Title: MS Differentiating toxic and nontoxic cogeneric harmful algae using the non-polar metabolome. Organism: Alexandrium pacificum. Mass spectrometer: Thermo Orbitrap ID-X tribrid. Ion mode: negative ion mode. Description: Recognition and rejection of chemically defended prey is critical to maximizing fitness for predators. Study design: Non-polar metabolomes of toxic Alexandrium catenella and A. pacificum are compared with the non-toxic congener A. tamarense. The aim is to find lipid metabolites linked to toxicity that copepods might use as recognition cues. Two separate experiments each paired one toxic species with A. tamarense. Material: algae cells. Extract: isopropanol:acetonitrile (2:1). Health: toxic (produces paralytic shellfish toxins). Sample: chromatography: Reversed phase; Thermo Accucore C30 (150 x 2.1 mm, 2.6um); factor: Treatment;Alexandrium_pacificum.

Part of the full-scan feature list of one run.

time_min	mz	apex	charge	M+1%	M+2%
4.49	841.521	3.8e5	1	68	-
4.49	504.355	1.9e5	-	-	-
4.49	707.619	1.7e5	-	-	-
4.49	791.677	1.6e5	1	51	-
4.49	909.509	1.5e5	1	51	-
4.49	987.525	1.5e5	-	-	-
4.49	849.719	1.1e5	-	-	-
4.49	676.516	1.1e5	-	-	-
4.49	777.698	1.0e5	1	74	-
4.49	548.363	9.7e4	-	-	-
4.49	831.709	9.5e4	-	-	-
4.49	835.704	9.1e4	-	-	-
4.49	679.553	9.0e4	-	-	-
4.50	873.573	4.7e5	1	67	-
4.50	523.359	3.5e5	-	-	-
4.50	1103.729	2.3e5	-	-	-
4.50	479.352	2.2e5	-	-	-
4.50	683.489	2.1e5	-	-	-
4.50	928.834	2.0e5	1	76	-
4.50	903.636	1.9e5	1	50	-
4.50	531.351	1.9e5	-	-	-
4.50	642.490	1.8e5	-	-	-
4.50	719.656	1.6e5	1	56	-
4.50	736.654	1.6e5	1	48	-
4.50	967.634	1.3e5	1	73	-
4.50	769.547	1.3e5	-	-	-
4.50	819.708	1.2e5	-	-	-
4.50	817.656	1.1e5	-	-	-
4.50	765.662	1.1e5	-	-	-
4.50	733.672	1.1e5	-	-	-
4.50	723.651	9.5e4	-	-	-
4.50	737.630	9.3e4	-	-	-
4.50	709.635	9.2e4	-	-	-
4.50	993.649	8.8e4	-	-	-
4.51	691.563	5.3e5	1	62	25
4.51	771.451	4.1e5	-	-	-
4.51	691.624	3.1e5	1	47	-
4.51	173.435	3.0e5	-	-	-
4.51	841.656	2.5e5	1	64	-
4.51	563.504	2.5e5	1	38	-
4.51	824.545	2.4e5	-	-	-
4.51	705.531	2.3e5	1	65	-
4.51	522.363	2.3e5	-	-	-
4.51	674.463	2.3e5	-	-	-
4.51	549.359	2.2e5	-	-	-
4.51	159.975	2.1e5	-	-	-
4.51	565.520	2.0e5	-	-	-
4.51	1254.968	2.0e5	1	75	-
4.51	749.667	1.9e5	1	61	-
4.51	621.429	1.9e5	-	-	-
4.51	761.666	1.8e5	1	61	-
4.51	523.474	1.8e5	1	50	-
4.51	815.506	1.7e5	1	58	-
4.51	621.546	1.6e5	-	-	-
4.51	797.558	1.6e5	1	69	-
4.51	703.624	1.6e5	1	63	-
4.51	706.643	1.5e5	-	-	-
4.51	721.672	1.5e5	-	-	-
4.51	705.542	1.5e5	-	-	-
4.51	635.598	1.4e5	-	-	-
4.51	763.646	1.4e5	-	-	-
4.51	805.693	1.4e5	1	50	-
4.51	721.526	1.4e5	-	-	-
4.51	733.635	1.4e5	1	71	-
4.51	680.628	1.4e5	-	-	-
4.51	626.536	1.3e5	-	-	-
4.51	799.530	1.3e5	-	-	-
4.51	763.609	1.3e5	-	-	-
4.51	648.601	1.2e5	-	-	-
4.51	821.688	1.2e5	-	-	-
4.51	713.547	1.2e5	-	-	-
4.51	863.699	1.2e5	-	-	-
4.51	665.573	1.2e5	-	-	-
4.51	650.581	1.2e5	-	-	-
4.51	717.640	1.2e5	-	-	-
4.51	848.544	1.1e5	-	-	-
4.51	764.649	1.1e5	-	-	-
4.51	156.981	1.1e5	-	-	-
4.51	551.034	1.1e5	-	-	-
4.51	807.672	1.1e5	-	-	-
4.51	735.615	1.1e5	-	-	-
4.51	744.519	1.1e5	-	-	-
4.51	775.584	1.0e5	-	-	-
4.51	636.565	1.0e5	-	-	-
4.51	819.672	1.0e5	-	-	-
4.51	793.693	1.0e5	-	-	-
4.51	891.730	9.7e4	-	-	-
4.51	793.656	9.4e4	-	-	-
4.52	631.458	5.4e5	1	41	-
4.52	739.516	4.0e5	1	38	-
4.52	721.635	2.5e5	1	45	-
4.52	719.619	1.9e5	-	-	-
4.52	775.682	1.9e5	-	-	-
4.52	777.661	1.6e5	-	-	-
4.52	509.459	1.6e5	-	-	-
4.52	747.651	1.3e5	1	76	-
4.52	607.531	1.3e5	-	-	-
4.52	745.574	1.2e5	-	-	-
4.52	779.677	1.2e5	-	-	-
4.52	835.740	1.0e5	-	-	-
4.52	579.572	9.0e4	-	-	-
4.53	704.547	4.8e5	1	39	-
4.53	481.463	3.6e5	-	-	-
4.53	735.651	3.1e5	-	-	-
4.53	717.579	2.9e5	1	35	-
4.53	844.594	2.7e5	-	-	-
4.53	739.563	2.1e5	-	-	-
4.53	659.598	1.9e5	1	34	-
4.53	593.515	1.8e5	-	-	-
4.53	793.514	1.7e5	-	-	-
4.53	453.395	1.5e5	-	-	-
4.53	751.646	1.4e5	1	65	-
4.53	719.558	1.2e5	-	-	-
4.53	689.609	1.1e5	-	-	-
4.53	725.557	1.1e5	-	-	-
4.53	997.519	1.0e5	-	-	-
4.53	440.998	1.0e5	-	-	-
4.53	405.071	9.0e4	-	-	-
4.53	833.724	8.8e4	-	-	-
4.53	449.166	8.6e4	-	-	-
4.54	293.176	4.6e5	1	21	-
4.54	763.682	2.0e5	1	45	-
4.54	1485.102	1.3e5	1	119	63
4.54	940.613	3.8e5	1	58	30
4.54	639.484	1.5e5	1	42	-
4.54	1071.821	1.2e5	1	89	-
4.55	1269.950	4.4e5	1	97	41
4.55	1099.273	3.4e5	1	92	71
4.55	495.479	2.3e5	1	50	-
4.55	521.470	2.2e5	1	32	-
4.55	815.514	1.6e5	-	-	-
4.55	1243.934	1.5e5	1	81	-
4.56	1297.942	4.7e5	1	77	31
4.56	840.582	4.4e5	1	51	-
4.56	555.441	3.2e5	-	-	-
4.56	577.556	2.3e5	1	40	-
4.56	674.468	2.2e5	-	-	-
4.56	1385.071	2.1e5	1	126	47
4.56	953.651	2.1e5	1	62	-
4.56	556.445	1.9e5	-	-	-
4.56	1323.941	1.7e5	1	88	46
4.56	1271.927	1.4e5	1	98	50
4.56	581.515	1.2e5	-	-	-
4.56	482.467	1.2e5	-	-	-
4.56	908.570	1.2e5	-	-	-
4.56	1296.945	1.1e5	-	-	-
4.56	535.511	9.3e4	-	-	-
4.56	552.509	9.3e4	-	-	-
4.56	762.566	9.2e4	-	-	-
4.56	911.482	9.2e4	1	68	-
4.56	425.400	8.8e4	-	-	-
4.56	327.233	8.8e4	-	-	-
4.57	493.463	2.0e5	1	43	-
4.58	788.545	3.4e5	1	58	-
4.58	816.540	2.3e5	1	33	-
4.58	566.478	2.1e5	-	-	-
4.58	481.427	8.7e4	-	-	-
4.59	551.506	1.5e5	-	-	-
4.60	683.489	1.5e5	-	-	-
4.60	818.555	9.0e4	-	-	-
4.61	549.490	3.7e5	-	-	-
4.61	665.609	3.4e5	1	55	-
4.61	774.574	3.3e5	1	49	19
4.61	647.598	2.6e5	-	-	-
4.61	576.499	1.9e5	1	55	-
4.61	769.468	1.8e5	1	43	-
4.61	790.532	8.8e4	-	-	-
4.62	690.492	2.5e5	1	46	-
4.62	612.476	2.1e5	1	40	37
4.62	887.520	2.0e5	1	51	-
4.62	844.570	1.5e5	-	-	-
4.62	909.517	1.1e5	1	62	-
4.63	742.563	2.8e5	1	51	-
4.63	1132.627	2.1e5	1	80	38
4.63	736.483	1.8e5	1	39	-
4.63	650.536	1.0e5	1	47	-
4.63	830.565	9.7e4	-	-	-
4.64	842.555	3.9e5	1	59	-
4.64	798.610	2.9e5	1	59	-
4.64	783.521	1.5e5	1	46	-
4.65	844.571	2.1e5	1	50	-
4.65	726.500	1.6e5	-	-	-
4.65	827.528	1.0e5	-	-	-
4.65	773.492	9.0e4	-	-	-
4.65	823.550	8.9e4	-	-	-
4.66	703.496	5.0e5	1	51	-
4.66	824.553	3.1e5	1	53	-
4.66	702.500	1.0e5	-	-	-
4.66	759.521	3.9e5	1	43	-
4.66	749.492	3.1e5	1	56	28
4.66	873.498	3.0e5	1	55	-
4.66	1135.349	1.6e5	1	40	-
4.66	901.567	9.7e4	-	-	-
4.67	702.508	3.8e5	1	47	67
4.67	802.531	2.0e5	-	-	-
4.67	734.519	1.8e5	1	44	-
4.67	800.545	9.2e4	-	-	-
4.68	780.509	2.9e5	1	40	-
4.69	1252.044	1.6e5	1	76	-
4.69	1311.080	1.2e5	1	84	-
4.69	659.537	9.1e4	-	-	-
4.70	1074.621	3.4e5	1	59	-
4.70	760.504	2.0e5	-	-	-
4.70	677.515	1.7e5	-	-	-
4.70	843.672	1.7e5	1	56	-
4.70	1214.026	1.4e5	1	98	-
4.70	689.584	1.4e5	1	56	-
4.70	649.447	1.3e5	-	-	-
4.70	332.998	1.1e5	-	-	-
4.70	663.568	1.1e5	-	-	-
4.70	745.538	1.0e5	-	-	-
4.70	353.004	1.0e5	-	-	-
4.70	757.573	9.8e4	-	-	-
4.70	685.552	9.1e4	-	-	-
4.70	567.482	8.6e4	-	-	-
4.71	497.433	2.1e5	1	33	-
4.71	1110.965	1.4e5	-	-	-
4.71	273.017	1.3e5	-	-	-
4.71	673.521	1.3e5	-	-	-
4.71	784.496	1.2e5	-	-	-
4.71	1142.609	9.2e4	-	-	-
4.71	754.563	8.9e4	-	-	-
4.72	1097.879	5.3e5	1	60	23
4.72	669.436	4.4e5	1	50	-
4.72	674.517	3.4e5	1	51	-
4.72	668.440	1.8e5	-	-	-
4.72	507.443	1.7e5	1	33	-
4.72	704.547	1.6e5	-	-	-
4.72	1123.879	1.6e5	1	76	-
4.72	1096.883	1.5e5	-	-	-
4.72	565.047	9.6e4	-	-	-
4.72	839.673	9.0e4	-	-	-
4.72	937.611	8.7e4	-	-	-
4.73	865.689	1.1e5	1	64	-
4.74	960.916	1.7e5	-	-	-
4.74	871.609	9.1e4	-	-	-
4.74	1186.044	8.7e4	1	100	-
4.75	612.449	4.7e5	1	21	-
4.75	646.472	3.3e5	1	55	-
4.75	939.911	2.6e5	1	50	-
4.75	959.913	1.7e5	-	-	-
4.76	514.460	3.6e5	1	33	-
4.76	829.521	3.3e5	1	47	-
4.76	1007.612	2.1e5	1	64	-
4.76	1173.911	1.3e5	1	63	-
4.76	897.509	1.3e5	1	49	-
4.76	1214.005	1.1e5	1	57	-
4.77	1402.410	1.0e5	1	90	-
4.78	565.456	5.5e5	1	33	-
4.78	924.657	3.5e5	1	74	-
4.78	821.499	1.1e5	1	62	-
4.78	609.451	9.1e4	-	-	-
4.78	1164.986	8.6e4	1	60	-
4.78	752.515	4.1e5	-	-	-
4.78	867.545	1.7e5	1	56	-
4.78	923.525	1.7e5	1	66	-
4.78	686.477	1.2e5	-	-	-
4.78	693.639	9.7e4	-	-	-
4.78	745.646	9.0e4	-	-	-
4.79	684.524	4.9e5	1	44	-
4.79	855.537	4.7e5	1	53	15
4.79	649.614	3.6e5	-	-	-
4.79	627.464	2.5e5	1	42	-
4.79	654.531	1.8e5	1	50	-
4.79	823.482	1.6e5	1	55	-
4.79	1249.942	1.6e5	1	104	52
4.79	1240.020	1.5e5	-	-	-
4.79	963.626	1.4e5	1	45	-
4.79	564.507	1.0e5	-	-	-
4.79	567.510	9.8e4	-	-	-
4.79	623.444	9.4e4	-	-	-
4.79	672.488	8.7e4	-	-	-
4.80	633.473	1.9e5	1	40	-
4.80	1085.945	1.5e5	1	94	-
4.80	1325.973	1.5e5	1	72	-
4.80	726.495	1.2e5	-	-	-
4.80	765.636	1.1e5	-	-	-
4.80	589.556	1.1e5	-	-	-
4.80	629.024	8.6e4	-	-	-
4.81	745.468	3.0e5	1	36	-
4.81	1124.660	2.7e5	1	75	49
4.81	830.592	1.9e5	1	50	-
4.81	507.479	1.2e5	-	-	-
4.81	853.620	1.2e5	-	-	-
4.81	247.000	9.1e4	-	-	-
4.82	889.545	9.5e4	-	-	-
4.83	661.614	4.9e5	1	50	-
4.83	636.521	2.8e5	1	36	-
4.83	493.464	2.5e5	-	-	-
4.83	820.317	2.4e5	1	32	-
4.83	769.547	2.1e5	1	56	-
4.83	664.633	2.0e5	-	-	-
4.83	693.640	1.9e5	-	-	-
4.83	679.624	1.8e5	1	56	-
4.83	515.454	1.7e5	-	-	-
4.83	1275.959	1.5e5	1	111	-
4.83	841.656	1.4e5	-	-	-
4.83	979.667	1.3e5	1	71	-
4.83	733.672	1.1e5	-	-	-
4.83	1111.960	1.1e5	1	95	-
4.83	737.568	8.8e4	-	-	-
4.83	1187.992	8.6e4	-	-	-
4.84	566.478	4.7e5	1	40	-
4.84	842.555	3.6e5	1	51	22
4.84	1001.971	3.0e5	1	73	-
4.84	581.457	2.7e5	1	42	-
4.84	549.490	1.8e5	1	40	-
4.84	593.587	1.3e5	1	47	-
4.84	859.639	1.3e5	1	51	-
4.85	513.457	4.1e5	-	-	-
4.85	663.629	2.9e5	-	-	-
4.85	659.489	2.2e5	1	40	-
4.85	705.640	2.1e5	-	-	-
4.85	649.460	1.6e5	1	58	-
4.85	779.547	9.9e4	-	-	-
4.86	637.461	5.0e5	1	30	-
4.86	771.484	2.7e5	1	48	-
4.86	1301.974	1.5e5	1	82	-
4.86	619.567	1.0e5	-	-	-
4.86	383.014	9.3e4	-	-	-
4.86	826.569	8.8e4	1	50	-
4.86	770.487	8.6e4	-	-	-
4.87	903.582	3.3e5	1	47	17
4.87	729.531	2.9e5	1	40	-
4.87	677.515	2.5e5	1	59	-
4.87	845.688	1.8e5	1	60	-
4.87	259.002	1.7e5	-	-	-
4.87	689.500	1.3e5	-	-	-
4.87	173.435	1.2e5	-	-	-
4.87	773.467	1.2e5	-	-	-
4.87	218.989	9.2e4	-	-	-
4.88	844.595	3.1e5	1	53	-
4.89	829.543	1.8e5	1	53	-
4.89	212.911	1.6e5	-	-	-
4.89	825.566	1.3e5	-	-	-
4.89	785.536	1.1e5	-	-	-
4.90	775.507	1.7e5	-	-	-
4.90	899.514	1.0e5	-	-	-
4.90	497.025	9.1e4	-	-	-
4.90	547.022	8.6e4	-	-	-
4.91	209.004	9.5e4	-	-	-
4.91	689.584	9.4e4	-	-	-
4.91	348.992	8.7e4	-	-	-
4.92	750.529	4.9e5	1	35	-
4.92	749.492	1.1e5	-	-	-
4.92	384.935	9.6e4	-	-	-
4.93	606.510	1.5e5	1	40	-
4.93	1107.703	9.2e4	-	-	-
4.93	351.008	8.7e4	-	-	-
4.94	159.975	4.6e5	-	-	-
4.94	624.520	2.9e5	1	40	-
4.94	622.505	1.4e5	1	26	-
4.94	960.678	1.1e5	1	53	-
4.94	856.571	1.0e5	1	64	-
4.94	401.005	8.6e4	-	-	-
4.95	652.484	5.3e5	1	20	-
4.95	627.465	2.4e5	1	39	-
4.95	991.631	2.3e5	1	71	30
4.95	156.981	1.8e5	-	-	-
4.95	721.468	1.5e5	1	59	-
4.95	609.473	1.3e5	-	-	-
4.95	715.496	1.1e5	-	-	-
4.95	614.492	9.7e4	-	-	-
4.95	213.015	9.4e4	-	-	-
4.96	1201.943	1.4e5	1	80	-
4.96	829.521	1.1e5	-	-	-
4.96	170.833	9.3e4	-	-	-
4.97	513.457	1.9e5	-	-	-
4.97	666.531	9.0e4	-	-	-
4.98	699.476	4.5e5	1	54	35
4.99	673.460	2.2e5	1	60	33
4.99	870.548	1.7e5	1	52	-
4.99	843.672	1.4e5	1	67	-
4.99	830.637	1.3e5	1	46	-
4.99	860.647	1.0e5	-	-	-
4.99	692.547	9.4e4	1	54	-
4.99	654.531	8.6e4	-	-	-
5.00	923.525	1.9e5	1	50	-
5.00	683.489	1.6e5	1	43	-
5.01	580.494	4.8e5	1	40	-
5.01	855.537	4.0e5	1	46	-
5.01	726.500	2.0e5	-	-	-
5.01	823.483	2.0e5	1	55	-
5.01	703.563	1.9e5	1	37	-
5.02	709.505	3.1e5	1	53	14
5.02	637.461	1.6e5	1	42	-
5.02	797.467	1.1e5	-	-	-
5.03	674.536	1.4e5	-	-	-
5.03	821.500	9.7e4	-	-	-
5.03	955.668	2.0e5	1	74	-
5.03	351.008	9.3e4	-	-	-
5.04	752.516	2.0e5	-	-	-
5.04	844.595	1.4e5	-	-	-
5.05	1149.365	1.5e5	1	39	-
5.06	663.630	2.2e5	1	55	-
5.06	814.561	1.7e5	1	51	-
5.06	770.487	1.4e5	-	-	-
5.06	651.568	1.2e5	-	-	-
5.06	1325.975	8.7e4	1	99	72
5.07	248.961	4.1e5	-	-	-
